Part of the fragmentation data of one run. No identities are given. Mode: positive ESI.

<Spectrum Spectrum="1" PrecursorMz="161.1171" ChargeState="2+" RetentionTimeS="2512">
<mz>87.0441 105.0699 119.0190 119.0855 119.9676 121.0649 133.0648 133.1012 143.0856 146.0727</mz>
<rel>60.30 85.02 15.65 14.66 11.33 30.76 63.17 100.00 13.75 69.56</rel>
</Spectrum>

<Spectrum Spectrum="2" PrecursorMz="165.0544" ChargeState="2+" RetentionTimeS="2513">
<mz>69.0336 81.0699 95.0855 109.0649 109.1010 119.0857 123.0441 137.0598 147.0805 165.0547</mz>
<rel>16.03 11.18 10.33 7.84 9.09 7.77 100.00 39.09 6.00 98.34</rel>
</Spectrum>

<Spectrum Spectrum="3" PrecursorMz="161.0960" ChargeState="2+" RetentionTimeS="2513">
<mz>57.0701 87.0441 105.0699 119.0855 120.0557 121.0647 133.0648 133.1012 146.0726 161.0962</mz>
<rel>2.61 11.43 8.73 4.28 1.98 1.91 9.61 10.40 3.82 100.00</rel>
</Spectrum>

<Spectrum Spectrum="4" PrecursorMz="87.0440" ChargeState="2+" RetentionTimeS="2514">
<mz>53.0389 58.0654 59.0494 59.0606 60.0447 69.0335 70.0652 87.0441</mz>
<rel>2.23 1.82 5.35 10.33 1.62 2.38 100.00 35.85</rel>
</Spectrum>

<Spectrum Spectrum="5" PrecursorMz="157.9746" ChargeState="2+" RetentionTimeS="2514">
<mz>56.9651 57.9351 93.9559 98.9753 116.9719 116.9859 131.9954 134.9586 134.9965 152.9693</mz>
<rel>6.70 7.35 5.65 82.62 100.00 63.13 8.36 9.83 29.32 41.63</rel>
</Spectrum>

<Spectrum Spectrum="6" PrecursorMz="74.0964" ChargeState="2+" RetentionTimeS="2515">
<mz>56.0498 57.0338 74.0964</mz>
<rel>3.81 5.44 100.00</rel>
</Spectrum>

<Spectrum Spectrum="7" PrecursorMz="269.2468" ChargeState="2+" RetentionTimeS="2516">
<mz>57.0702 69.0700 81.0699 83.0855 95.0855 97.1012 111.0077 135.1169 139.0026 157.0132</mz>
<rel>27.44 24.69 15.54 21.59 14.79 18.20 19.69 14.39 100.00 34.33</rel>
</Spectrum>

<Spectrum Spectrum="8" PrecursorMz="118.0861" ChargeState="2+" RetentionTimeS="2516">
<mz>58.0654 59.0732 72.0444 72.0808 76.9330 83.2210 94.9436 100.0756 100.1120 118.0862</mz>
<rel>7.71 6.59 0.65 2.01 0.71 0.58 0.85 0.58 1.46 100.00</rel>
</Spectrum>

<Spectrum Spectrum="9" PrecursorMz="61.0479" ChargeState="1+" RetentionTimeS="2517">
<mz>61.0417 61.0480</mz>
<rel>17.96 100.00</rel>
</Spectrum>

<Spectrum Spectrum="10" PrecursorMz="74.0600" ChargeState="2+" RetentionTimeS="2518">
<mz>56.0498 57.0338 74.0601</mz>
<rel>23.52 28.93 100.00</rel>
</Spectrum>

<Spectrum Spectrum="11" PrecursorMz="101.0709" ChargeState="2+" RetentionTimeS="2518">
<mz>53.0026 55.0546 56.0498 57.0702 59.0606 60.0446 83.0603 84.0444 101.0710</mz>
<rel>6.71 27.56 7.93 100.00 52.15 9.60 3.14 2.88 10.85</rel>
</Spectrum>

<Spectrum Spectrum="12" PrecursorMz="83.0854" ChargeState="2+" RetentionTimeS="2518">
<mz>53.0026 53.0390 55.0546 56.0498 83.0855</mz>
<rel>3.04 3.96 100.00 34.06 8.03</rel>
</Spectrum>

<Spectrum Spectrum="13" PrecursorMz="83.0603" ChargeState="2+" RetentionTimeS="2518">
<mz>53.0025 53.0390 55.0546 56.0498 83.0603</mz>
<rel>3.57 3.74 100.00 31.71 51.56</rel>
</Spectrum>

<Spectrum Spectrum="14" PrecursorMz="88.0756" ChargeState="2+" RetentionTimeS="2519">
<mz>53.0389 56.0498 60.0446 70.0652 71.0492 71.0685 72.9981 88.0757 91.6229</mz>
<rel>0.87 0.95 2.53 31.81 2.27 1.69 3.24 100.00 1.35</rel>
</Spectrum>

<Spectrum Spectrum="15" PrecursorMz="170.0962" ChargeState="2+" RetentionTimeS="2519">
<mz>59.0605 68.0496 70.0652 92.0494 93.0573 111.0917 112.0755 145.9666 163.9770 170.0964</mz>
<rel>1.62 2.39 3.76 8.54 7.84 26.03 1.55 2.93 4.58 100.00</rel>
</Spectrum>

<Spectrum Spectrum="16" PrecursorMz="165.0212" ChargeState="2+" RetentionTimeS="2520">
<mz>69.0336 78.9846 95.0856 96.9952 119.0854 123.0440 123.0803 137.0265 147.0106 165.0214</mz>
<rel>21.11 1.71 2.24 5.57 2.37 1.99 1.86 1.54 2.39 100.00</rel>
</Spectrum>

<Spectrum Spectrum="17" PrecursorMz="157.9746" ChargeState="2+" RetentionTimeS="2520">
<mz>57.9351 93.9559 98.9753 116.9719 116.9859 131.9954 134.9586 134.9964 152.9692 170.9798</mz>
<rel>7.86 5.38 42.60 100.00 38.06 9.99 11.06 15.53 40.09 6.40</rel>
</Spectrum>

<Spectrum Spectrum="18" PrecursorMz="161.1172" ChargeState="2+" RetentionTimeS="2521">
<mz>57.0701 81.0698 87.0441 96.9952 105.0700 118.9673 119.0857 119.9676 133.0648 133.1012</mz>
<rel>16.86 8.00 100.00 16.58 19.78 9.74 22.50 21.74 53.66 32.50</rel>
</Spectrum>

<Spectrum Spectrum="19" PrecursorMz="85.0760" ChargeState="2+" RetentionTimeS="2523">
<mz>53.0025 56.0497 57.0702 58.0654 67.0543 68.0496 69.3820 85.0760 94.2823 94.7031</mz>
<rel>1.46 2.38 2.53 16.22 17.37 12.02 1.46 100.00 1.44 1.46</rel>
</Spectrum>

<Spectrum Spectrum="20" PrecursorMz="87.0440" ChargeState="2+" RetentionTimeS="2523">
<mz>58.0655 59.0494 59.0606 69.0335 69.7468 70.0652 87.0441 90.9836 91.6215 91.6239</mz>
<rel>1.51 20.84 7.41 9.57 1.44 75.98 100.00 1.47 2.40 1.65</rel>
</Spectrum>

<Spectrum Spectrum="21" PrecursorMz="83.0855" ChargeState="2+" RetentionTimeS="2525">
<mz>53.0026 53.0389 55.0546 56.0498 83.0855</mz>
<rel>3.10 3.37 100.00 5.07 7.19</rel>
</Spectrum>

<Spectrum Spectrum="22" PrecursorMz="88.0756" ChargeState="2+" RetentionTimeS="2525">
<mz>53.0390 56.0497 60.0447 70.0652 71.0492 72.9981 88.0757 91.6213</mz>
<rel>0.99 1.29 2.43 35.42 2.27 3.43 100.00 1.29</rel>
</Spectrum>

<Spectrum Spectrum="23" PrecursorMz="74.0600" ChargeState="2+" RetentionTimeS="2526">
<mz>56.0498 57.0338 74.0600</mz>
<rel>9.64 17.79 100.00</rel>
</Spectrum>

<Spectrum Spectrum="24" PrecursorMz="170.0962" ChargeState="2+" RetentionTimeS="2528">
<mz>59.0606 68.0496 70.0652 92.0494 93.0572 111.0917 128.1434 145.9666 163.9772 170.0964</mz>
<rel>3.42 4.57 8.84 8.80 7.79 56.40 5.68 3.32 4.82 100.00</rel>
</Spectrum>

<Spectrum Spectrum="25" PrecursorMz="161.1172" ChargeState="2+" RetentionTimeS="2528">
<mz>55.0545 57.0701 81.0697 87.0440 91.0543 96.9951 105.0699 119.0856 133.0647 133.1013</mz>
<rel>7.09 8.87 8.54 100.00 7.95 7.91 52.69 54.15 49.32 30.57</rel>
</Spectrum>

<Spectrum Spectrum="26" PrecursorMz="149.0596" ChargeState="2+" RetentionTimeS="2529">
<mz>65.0387 93.0335 93.0699 95.0491 105.0335 107.0855 121.0284 121.0396 121.1013 149.0597</mz>
<rel>5.44 2.14 4.14 1.47 64.93 4.12 29.36 6.55 3.29 100.00</rel>
</Spectrum>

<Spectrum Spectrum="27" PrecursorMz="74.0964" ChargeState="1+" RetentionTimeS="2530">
<mz>57.0338 74.0964</mz>
<rel>0.95 100.00</rel>
</Spectrum>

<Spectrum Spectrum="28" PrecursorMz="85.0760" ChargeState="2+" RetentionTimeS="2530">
<mz>53.0130 54.5616 56.0498 57.0701 57.0912 58.0654 67.0544 68.0496 74.1589 85.0760</mz>
<rel>3.46 3.54 5.28 6.99 3.61 8.94 40.41 9.23 4.09 100.00</rel>
</Spectrum>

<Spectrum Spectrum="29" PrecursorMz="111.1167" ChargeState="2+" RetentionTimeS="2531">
<mz>53.0025 55.0182 55.0545 68.0496 68.9972 69.0699 70.0652 83.0856 93.0699 96.0681</mz>
<rel>2.86 8.02 30.89 12.22 40.25 100.00 35.60 4.52 7.05 3.12</rel>
</Spectrum>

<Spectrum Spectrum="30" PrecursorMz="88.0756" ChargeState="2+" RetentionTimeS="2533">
<mz>53.0389 56.0498 60.0446 70.0652 71.0492 72.9981 88.0757 91.6212 91.6240</mz>
<rel>0.66 1.14 2.10 41.53 2.66 4.15 100.00 1.50 0.54</rel>
</Spectrum>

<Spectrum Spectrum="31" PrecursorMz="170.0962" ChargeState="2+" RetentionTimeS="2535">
<mz>59.0606 68.0496 70.0652 92.0494 93.0573 111.0917 112.0757 145.9665 163.9771 170.0964</mz>
<rel>5.69 4.71 10.38 8.79 7.23 74.85 3.33 3.20 4.76 100.00</rel>
</Spectrum>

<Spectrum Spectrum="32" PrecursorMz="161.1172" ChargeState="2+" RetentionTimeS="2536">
<mz>57.0701 59.0493 87.0441 105.0697 119.0856 123.4094 133.0647 133.1012 138.6929 157.4172</mz>
<rel>14.07 8.52 100.00 16.82 43.48 7.66 44.56 12.52 7.48 8.01</rel>
</Spectrum>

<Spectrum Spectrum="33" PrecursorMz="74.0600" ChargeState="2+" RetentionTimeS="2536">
<mz>57.0337 74.0600</mz>
<rel>12.79 100.00</rel>
</Spectrum>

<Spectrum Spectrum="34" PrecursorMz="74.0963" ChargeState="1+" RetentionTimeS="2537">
<mz>57.0338 74.0964</mz>
<rel>0.69 100.00</rel>
</Spectrum>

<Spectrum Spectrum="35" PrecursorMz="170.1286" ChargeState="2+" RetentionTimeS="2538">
<mz>59.0606 68.0496 70.0652 92.0495 93.0573 111.0917 112.0757 145.9664 163.9771 170.1288</mz>
<rel>6.09 7.58 15.30 7.72 8.52 100.00 3.86 2.65 4.26 9.99</rel>
</Spectrum>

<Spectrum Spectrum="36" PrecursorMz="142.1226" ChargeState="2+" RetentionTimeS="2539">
<mz>55.0546 57.0702 59.0606 60.0446 83.0855 97.0648 100.1120 101.0961 118.9674 142.1227</mz>
<rel>49.78 100.00 4.58 18.15 18.88 12.24 4.06 8.42 9.58 46.85</rel>
</Spectrum>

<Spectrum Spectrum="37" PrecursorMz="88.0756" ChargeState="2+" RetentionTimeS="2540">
<mz>53.0389 56.0497 60.0446 70.0652 71.0492 72.9980 88.0757</mz>
<rel>0.64 0.94 2.36 39.14 2.60 4.23 100.00</rel>
</Spectrum>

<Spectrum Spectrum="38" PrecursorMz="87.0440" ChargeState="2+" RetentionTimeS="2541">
<mz>53.0389 59.0493 65.0575 69.0336 70.0652 78.9534 82.1766 82.4221 87.0440 90.1522</mz>
<rel>2.87 13.09 1.84 3.48 66.85 1.76 1.57 1.77 100.00 1.69</rel>
</Spectrum>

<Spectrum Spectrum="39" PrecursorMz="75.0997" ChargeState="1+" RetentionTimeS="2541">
<mz>58.0290 75.0998</mz>
<rel>0.86 100.00</rel>
</Spectrum>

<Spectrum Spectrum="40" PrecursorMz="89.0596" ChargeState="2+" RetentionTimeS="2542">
<mz>58.0290 70.7571 72.0444 72.0808 72.9317 78.6845 89.0597</mz>
<rel>15.27 2.83 12.43 3.77 2.46 2.78 100.00</rel>
</Spectrum>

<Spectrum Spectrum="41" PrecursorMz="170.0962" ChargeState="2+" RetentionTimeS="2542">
<mz>59.0606 68.0495 70.0652 92.0494 93.0573 111.0916 112.0756 145.9665 163.9773 170.0964</mz>
<rel>6.94 7.86 13.23 8.87 6.88 100.00 3.88 2.22 2.69 88.53</rel>
</Spectrum>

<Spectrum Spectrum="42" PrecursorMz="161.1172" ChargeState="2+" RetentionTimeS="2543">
<mz>57.0701 87.0441 105.0700 117.0702 119.0855 125.7671 133.0648 133.1011 136.5260 146.9270</mz>
<rel>9.06 100.00 12.52 6.43 8.70 5.78 31.71 12.70 6.99 5.94</rel>
</Spectrum>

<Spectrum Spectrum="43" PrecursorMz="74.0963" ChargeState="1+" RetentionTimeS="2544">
<mz>57.0337 74.0964</mz>
<rel>0.67 100.00</rel>
</Spectrum>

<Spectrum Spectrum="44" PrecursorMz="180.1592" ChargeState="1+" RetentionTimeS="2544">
<mz>50.9272 84.0676 89.0596 107.0701 162.1277</mz>
<rel>37.59 42.75 100.00 60.17 72.56</rel>
</Spectrum>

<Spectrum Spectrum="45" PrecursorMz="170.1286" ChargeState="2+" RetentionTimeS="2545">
<mz>59.0606 68.0496 70.0652 92.0494 93.0573 111.0917 112.0756 145.9665 163.9771 170.1288</mz>
<rel>5.55 7.80 15.41 8.51 6.99 100.00 4.58 3.53 3.65 10.06</rel>
</Spectrum>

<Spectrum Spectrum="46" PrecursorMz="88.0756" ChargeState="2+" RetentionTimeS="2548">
<mz>53.0025 53.0389 56.0497 60.0446 70.0652 71.0492 72.9981 88.0756 91.6207 91.6233</mz>
<rel>0.63 1.45 1.50 2.12 43.38 3.11 3.75 100.00 0.52 1.07</rel>
</Spectrum>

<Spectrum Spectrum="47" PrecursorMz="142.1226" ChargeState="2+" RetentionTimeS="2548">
<mz>55.0546 57.0702 60.0446 83.0855 84.0808 97.0649 100.1121 101.0961 118.9675 142.1228</mz>
<rel>42.80 100.00 17.71 15.87 3.17 13.55 6.49 3.49 8.20 39.06</rel>
</Spectrum>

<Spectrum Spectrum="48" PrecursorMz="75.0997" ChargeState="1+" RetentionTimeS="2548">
<mz>58.0290 75.0998</mz>
<rel>1.50 100.00</rel>
</Spectrum>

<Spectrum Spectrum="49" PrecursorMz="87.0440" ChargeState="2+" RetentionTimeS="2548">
<mz>53.0026 53.8108 59.0494 69.0335 70.0652 74.2708 76.5465 82.9552 87.0441 92.3608</mz>
<rel>1.52 1.70 15.19 9.28 63.62 1.59 1.43 1.49 100.00 1.86</rel>
</Spectrum>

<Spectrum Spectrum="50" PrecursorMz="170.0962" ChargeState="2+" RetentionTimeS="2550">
<mz>59.0606 68.0495 70.0652 92.0494 93.0573 111.0917 112.0756 145.9667 163.9771 170.0964</mz>
<rel>6.22 7.56 13.32 7.61 6.63 100.00 3.56 2.81 4.36 91.55</rel>
</Spectrum>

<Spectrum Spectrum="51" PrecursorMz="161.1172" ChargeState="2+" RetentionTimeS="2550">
<mz>57.0701 85.4481 87.0440 91.6224 105.0699 119.0854 119.9677 133.0647 133.1009 173.7593</mz>
<rel>9.15 6.72 100.00 6.98 10.61 11.70 6.57 11.55 7.01 6.31</rel>
</Spectrum>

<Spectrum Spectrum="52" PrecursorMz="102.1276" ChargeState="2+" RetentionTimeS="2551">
<mz>56.0579 57.0702 58.0654 58.0735 60.0446 60.0810 72.0808 74.0600 74.0964 102.1277</mz>
<rel>2.75 14.14 3.22 8.60 5.78 6.87 1.84 3.54 8.88 100.00</rel>
</Spectrum>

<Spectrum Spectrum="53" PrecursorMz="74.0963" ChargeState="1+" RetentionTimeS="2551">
<mz>74.0601 74.0964</mz>
<rel>3.23 100.00</rel>
</Spectrum>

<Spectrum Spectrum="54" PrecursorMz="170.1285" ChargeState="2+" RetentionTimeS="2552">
<mz>59.0606 68.0495 70.0652 92.0494 93.0573 111.0917 112.0756 145.9665 163.9770 170.1288</mz>
<rel>6.29 7.17 14.43 6.93 6.99 100.00 3.34 2.76 3.68 9.19</rel>
</Spectrum>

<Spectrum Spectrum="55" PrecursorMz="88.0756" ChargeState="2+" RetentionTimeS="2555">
<mz>53.0389 56.0497 60.0446 70.0652 71.0492 72.9981 88.0757</mz>
<rel>1.15 1.27 2.46 43.75 2.87 4.14 100.00</rel>
</Spectrum>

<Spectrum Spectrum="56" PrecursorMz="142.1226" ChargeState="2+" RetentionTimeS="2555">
<mz>55.0546 57.0702 59.0606 60.0446 83.0855 97.0649 98.0964 100.1119 101.0961 142.1227</mz>
<rel>39.40 100.00 6.46 13.57 11.88 12.61 2.94 2.79 5.93 33.33</rel>
</Spectrum>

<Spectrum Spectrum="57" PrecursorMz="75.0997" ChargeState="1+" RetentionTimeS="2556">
<mz>58.0289 75.0998</mz>
<rel>0.92 100.00</rel>
</Spectrum>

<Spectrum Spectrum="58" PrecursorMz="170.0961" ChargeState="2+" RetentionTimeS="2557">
<mz>59.0606 68.0495 70.0652 92.0494 93.0573 111.0916 112.0755 145.9665 163.9769 170.0963</mz>
<rel>6.40 7.96 15.37 7.29 6.18 100.00 4.76 2.52 3.15 80.62</rel>
</Spectrum>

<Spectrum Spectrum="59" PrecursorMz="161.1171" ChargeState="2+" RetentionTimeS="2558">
<mz>57.0701 72.0807 87.0441 89.9225 105.0699 119.0855 133.0648 133.1014 143.5114 157.1771</mz>
<rel>6.57 6.95 100.00 4.95 7.72 9.99 19.36 17.48 5.59 5.26</rel>
</Spectrum>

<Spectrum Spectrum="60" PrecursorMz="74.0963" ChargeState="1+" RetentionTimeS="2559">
<mz>74.0600 74.0964</mz>
<rel>3.17 100.00</rel>
</Spectrum>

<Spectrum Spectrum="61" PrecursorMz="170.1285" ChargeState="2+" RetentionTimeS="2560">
<mz>59.0606 68.0496 70.0652 92.0494 93.0573 111.0916 112.0756 145.9664 163.9769 170.1288</mz>
<rel>5.75 7.71 14.79 6.60 5.91 100.00 4.14 2.29 2.74 8.86</rel>
</Spectrum>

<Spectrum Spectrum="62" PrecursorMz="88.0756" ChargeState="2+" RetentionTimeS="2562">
<mz>53.0025 53.0389 56.0498 60.0446 70.0652 71.0492 72.9981 88.0757</mz>
<rel>0.55 2.19 1.04 2.04 42.14 2.60 3.60 100.00</rel>
</Spectrum>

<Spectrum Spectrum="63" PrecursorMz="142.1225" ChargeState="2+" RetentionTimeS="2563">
<mz>55.0545 57.0702 59.0606 60.0446 69.0699 83.0854 97.0647 98.0964 101.0961 142.1227</mz>
<rel>40.89 100.00 9.55 11.72 3.24 12.85 18.40 6.90 6.90 48.14</rel>
</Spectrum>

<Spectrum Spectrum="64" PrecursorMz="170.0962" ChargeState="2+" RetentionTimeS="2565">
<mz>59.0606 68.0495 70.0652 92.0494 93.0572 111.0917 112.0757 145.9665 163.9771 170.0964</mz>
<rel>6.60 7.98 14.86 5.22 6.64 100.00 4.02 2.59 2.80 74.95</rel>
</Spectrum>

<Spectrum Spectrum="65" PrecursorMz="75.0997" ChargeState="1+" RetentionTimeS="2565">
<mz>58.0289 75.0998</mz>
<rel>0.66 100.00</rel>
</Spectrum>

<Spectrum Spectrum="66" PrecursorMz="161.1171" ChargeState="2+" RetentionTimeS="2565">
<mz>52.4871 57.0702 59.0494 72.0806 87.0440 105.0699 119.0853 133.0648 133.1012 158.7980</mz>
<rel>6.13 7.08 8.29 7.75 100.00 13.61 9.34 11.02 10.63 6.51</rel>
</Spectrum>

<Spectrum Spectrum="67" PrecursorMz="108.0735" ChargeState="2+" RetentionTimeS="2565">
<mz>68.4089 69.0728 73.7418 77.5777 90.0631 93.0313 103.1935 114.4581 114.6696 129.4884</mz>
<rel>12.79 13.16 13.02 12.70 100.00 13.93 13.32 15.02 13.38 14.51</rel>
</Spectrum>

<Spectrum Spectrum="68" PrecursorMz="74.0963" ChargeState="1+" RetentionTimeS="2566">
<mz>74.0601 74.0964</mz>
<rel>2.45 100.00</rel>
</Spectrum>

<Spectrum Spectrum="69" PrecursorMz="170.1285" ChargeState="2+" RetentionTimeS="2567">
<mz>59.0606 68.0495 70.0652 92.0494 93.0573 111.0916 112.0756 145.9665 163.9772 170.1288</mz>
<rel>7.14 8.21 15.39 6.38 5.98 100.00 2.81 2.33 3.63 9.80</rel>
</Spectrum>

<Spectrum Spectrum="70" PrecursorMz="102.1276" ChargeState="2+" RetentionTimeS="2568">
<mz>56.0578 57.0702 58.0654 58.0735 60.0447 60.0810 72.0807 74.0600 74.0964 102.1277</mz>
<rel>1.84 11.23 4.03 8.09 4.25 5.31 1.72 3.15 10.11 100.00</rel>
</Spectrum>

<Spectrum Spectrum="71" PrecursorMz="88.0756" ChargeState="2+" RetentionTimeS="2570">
<mz>53.0389 56.0497 60.0446 70.0652 71.0492 72.9981 88.0757 91.6230</mz>
<rel>1.25 1.06 1.96 40.28 2.81 4.28 100.00 1.61</rel>
</Spectrum>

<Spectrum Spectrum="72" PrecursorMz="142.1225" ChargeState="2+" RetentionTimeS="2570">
<mz>55.0545 57.0701 59.0605 60.0446 83.0854 97.0648 98.0963 100.1119 101.0960 142.1226</mz>
<rel>46.75 100.00 5.91 11.29 12.08 16.09 3.18 5.50 7.73 43.92</rel>
</Spectrum>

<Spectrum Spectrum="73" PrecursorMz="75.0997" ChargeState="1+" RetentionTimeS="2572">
<mz>58.0289 75.0998</mz>
<rel>0.69 100.00</rel>
</Spectrum>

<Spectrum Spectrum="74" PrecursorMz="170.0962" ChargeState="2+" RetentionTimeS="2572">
<mz>59.0606 68.0495 70.0652 92.0494 93.0572 111.0916 112.0756 145.9665 163.9771 170.0964</mz>
<rel>5.66 7.37 16.26 5.68 5.96 100.00 4.31 2.47 3.04 78.42</rel>
</Spectrum>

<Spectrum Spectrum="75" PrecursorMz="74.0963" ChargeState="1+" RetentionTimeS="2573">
<mz>74.0600 74.0964</mz>
<rel>2.84 100.00</rel>
</Spectrum>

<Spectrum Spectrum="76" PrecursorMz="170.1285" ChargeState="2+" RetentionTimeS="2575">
<mz>59.0606 68.0495 70.0652 92.0494 93.0573 111.0916 112.0756 145.9664 163.9771 170.1287</mz>
<rel>5.68 7.28 15.26 6.98 6.46 100.00 4.05 3.16 2.91 9.99</rel>
</Spectrum>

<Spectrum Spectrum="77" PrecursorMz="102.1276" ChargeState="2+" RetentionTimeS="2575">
<mz>56.0578 57.0701 58.0654 58.0735 60.0446 60.0810 72.0808 74.0601 74.0964 102.1277</mz>
<rel>1.61 11.32 3.74 6.74 4.23 4.33 1.81 2.19 11.50 100.00</rel>
</Spectrum>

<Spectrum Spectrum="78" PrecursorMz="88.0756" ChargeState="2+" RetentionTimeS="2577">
<mz>53.0025 53.0389 56.0497 60.0446 70.0652 71.0492 72.9981 88.0756</mz>
<rel>0.53 1.02 1.21 1.62 43.73 2.90 4.54 100.00</rel>
</Spectrum>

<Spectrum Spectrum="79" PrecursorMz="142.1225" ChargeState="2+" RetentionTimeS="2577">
<mz>55.0545 57.0702 59.0494 59.0606 60.0446 83.0854 97.0648 98.0963 101.0961 142.1227</mz>
<rel>53.52 100.00 3.55 6.72 16.27 10.93 24.30 6.01 9.42 45.80</rel>
</Spectrum>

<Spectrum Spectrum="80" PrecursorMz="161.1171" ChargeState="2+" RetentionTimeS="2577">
<mz>57.0701 82.0739 87.0441 105.0700 117.0812 119.0854 133.0647 138.5238 141.1717 155.0170</mz>
<rel>14.99 6.99 100.00 9.19 8.73 18.27 11.38 8.39 7.35 7.70</rel>
</Spectrum>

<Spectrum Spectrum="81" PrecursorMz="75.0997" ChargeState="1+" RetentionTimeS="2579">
<mz>58.0290 75.0998</mz>
<rel>0.53 100.00</rel>
</Spectrum>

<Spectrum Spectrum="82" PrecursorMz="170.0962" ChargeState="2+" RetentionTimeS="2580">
<mz>59.0606 68.0496 70.0652 92.0494 93.0573 111.0917 112.0756 145.9665 163.9771 170.0964</mz>
<rel>6.08 7.65 13.53 6.52 6.15 100.00 2.80 2.84 3.23 75.10</rel>
</Spectrum>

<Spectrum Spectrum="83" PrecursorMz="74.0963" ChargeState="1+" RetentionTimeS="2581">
<mz>74.0600 74.0964</mz>
<rel>2.74 100.00</rel>
</Spectrum>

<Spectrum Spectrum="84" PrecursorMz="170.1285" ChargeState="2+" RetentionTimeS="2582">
<mz>59.0606 68.0495 70.0652 92.0494 93.0573 111.0917 112.0756 145.9665 163.9771 170.1288</mz>
<rel>6.20 7.79 13.96 7.06 5.99 100.00 4.43 3.35 4.63 9.78</rel>
</Spectrum>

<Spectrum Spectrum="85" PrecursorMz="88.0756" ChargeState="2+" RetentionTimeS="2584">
<mz>53.0389 56.0498 60.0446 70.0652 71.0492 72.9981 88.0757</mz>
<rel>1.52 1.01 2.06 40.89 3.09 3.49 100.00</rel>
</Spectrum>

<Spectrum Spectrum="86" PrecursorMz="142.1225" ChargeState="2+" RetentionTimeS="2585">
<mz>55.0546 57.0702 59.0606 60.0446 72.0807 83.0854 97.0648 98.0964 101.0961 142.1227</mz>
<rel>45.31 100.00 5.52 10.53 5.27 11.43 22.95 5.05 9.00 33.89</rel>
</Spectrum>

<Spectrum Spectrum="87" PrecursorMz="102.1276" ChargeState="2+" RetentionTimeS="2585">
<mz>56.0578 57.0701 58.0653 58.0735 60.0446 60.0810 72.0809 74.0600 74.0964 102.1277</mz>
<rel>1.39 9.45 4.19 5.98 3.57 5.06 1.96 2.04 9.46 100.00</rel>
</Spectrum>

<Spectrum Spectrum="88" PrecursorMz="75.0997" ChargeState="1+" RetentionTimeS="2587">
<mz>75.0553 75.0634 75.0998</mz>
<rel>0.57 1.31 100.00</rel>
</Spectrum>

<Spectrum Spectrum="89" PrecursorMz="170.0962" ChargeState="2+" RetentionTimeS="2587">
<mz>59.0606 68.0496 70.0652 92.0494 93.0573 111.0917 112.0756 145.9665 163.9770 170.0964</mz>
<rel>5.94 8.78 15.10 7.12 6.68 100.00 3.98 3.25 4.39 82.52</rel>
</Spectrum>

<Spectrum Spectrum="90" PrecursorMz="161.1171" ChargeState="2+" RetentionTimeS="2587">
<mz>67.8560 87.0441 89.4997 119.0856 127.4864 133.0650 133.1011 136.0248 155.3816 176.5637</mz>
<rel>6.37 100.00 6.81 14.55 6.32 12.82 12.99 7.04 6.74 6.81</rel>
</Spectrum>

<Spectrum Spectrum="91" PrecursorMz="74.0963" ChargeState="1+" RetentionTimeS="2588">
<mz>74.0601 74.0964</mz>
<rel>2.51 100.00</rel>
</Spectrum>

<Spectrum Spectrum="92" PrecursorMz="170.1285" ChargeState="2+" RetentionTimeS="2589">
<mz>59.0606 68.0496 70.0652 92.0494 93.0573 111.0916 112.0756 145.9667 163.9772 170.1287</mz>
<rel>6.30 8.28 15.52 7.17 6.77 100.00 3.95 2.54 2.89 8.62</rel>
</Spectrum>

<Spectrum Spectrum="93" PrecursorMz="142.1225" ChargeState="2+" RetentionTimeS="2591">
<mz>55.0546 57.0702 59.0606 60.0446 83.0854 97.0648 98.0965 100.0869 101.0961 142.1227</mz>
<rel>43.48 100.00 5.52 11.59 13.39 27.25 6.60 6.54 8.73 33.30</rel>
</Spectrum>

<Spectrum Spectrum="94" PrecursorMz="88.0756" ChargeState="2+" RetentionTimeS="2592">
<mz>53.0025 53.0389 56.0498 60.0446 70.0652 71.0492 72.9981 88.0757</mz>
<rel>0.67 1.42 1.53 1.60 47.51 2.22 3.89 100.00</rel>
</Spectrum>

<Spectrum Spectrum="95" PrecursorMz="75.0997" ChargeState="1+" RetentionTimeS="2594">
<mz>58.0290 75.0998</mz>
<rel>0.55 100.00</rel>
</Spectrum>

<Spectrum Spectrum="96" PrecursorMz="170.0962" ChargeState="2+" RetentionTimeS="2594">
<mz>59.0606 68.0496 70.0652 92.0494 93.0573 111.0917 112.0757 145.9664 163.9771 170.0964</mz>
<rel>6.16 7.50 15.44 7.00 7.42 100.00 3.68 1.81 3.48 85.64</rel>
</Spectrum>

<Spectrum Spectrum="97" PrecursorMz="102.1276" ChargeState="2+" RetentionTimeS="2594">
<mz>56.0578 57.0702 58.0654 58.0735 60.0446 60.0810 72.0807 74.0601 74.0964 102.1277</mz>
<rel>1.09 9.58 4.29 5.08 2.68 3.51 1.72 2.27 10.92 100.00</rel>
</Spectrum>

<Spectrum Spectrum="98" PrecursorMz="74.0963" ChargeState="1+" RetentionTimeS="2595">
<mz>74.0600 74.0964</mz>
<rel>2.24 100.00</rel>
</Spectrum>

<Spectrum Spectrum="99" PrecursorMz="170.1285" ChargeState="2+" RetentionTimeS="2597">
<mz>59.0606 68.0496 70.0652 92.0494 93.0572 111.0917 112.0757 145.9666 163.9774 170.1288</mz>
<rel>6.17 7.44 13.84 8.11 7.41 100.00 3.69 2.44 2.88 9.53</rel>
</Spectrum>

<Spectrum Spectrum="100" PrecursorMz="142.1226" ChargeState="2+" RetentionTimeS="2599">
<mz>55.0546 57.0702 59.0605 60.0447 69.0699 83.0855 97.0648 100.0868 101.0961 142.1227</mz>
<rel>43.51 100.00 5.27 8.07 5.03 8.73 32.23 8.05 6.25 29.00</rel>
</Spectrum>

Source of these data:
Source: Mus musculus
Instrument: Thermo Exactive Plus Orbitrap
Method: HILIC, positive mode
Genotype: wild type
Time: 9 h
Material: bone marrow-derived macrophages
Treatment: cystine starvation
This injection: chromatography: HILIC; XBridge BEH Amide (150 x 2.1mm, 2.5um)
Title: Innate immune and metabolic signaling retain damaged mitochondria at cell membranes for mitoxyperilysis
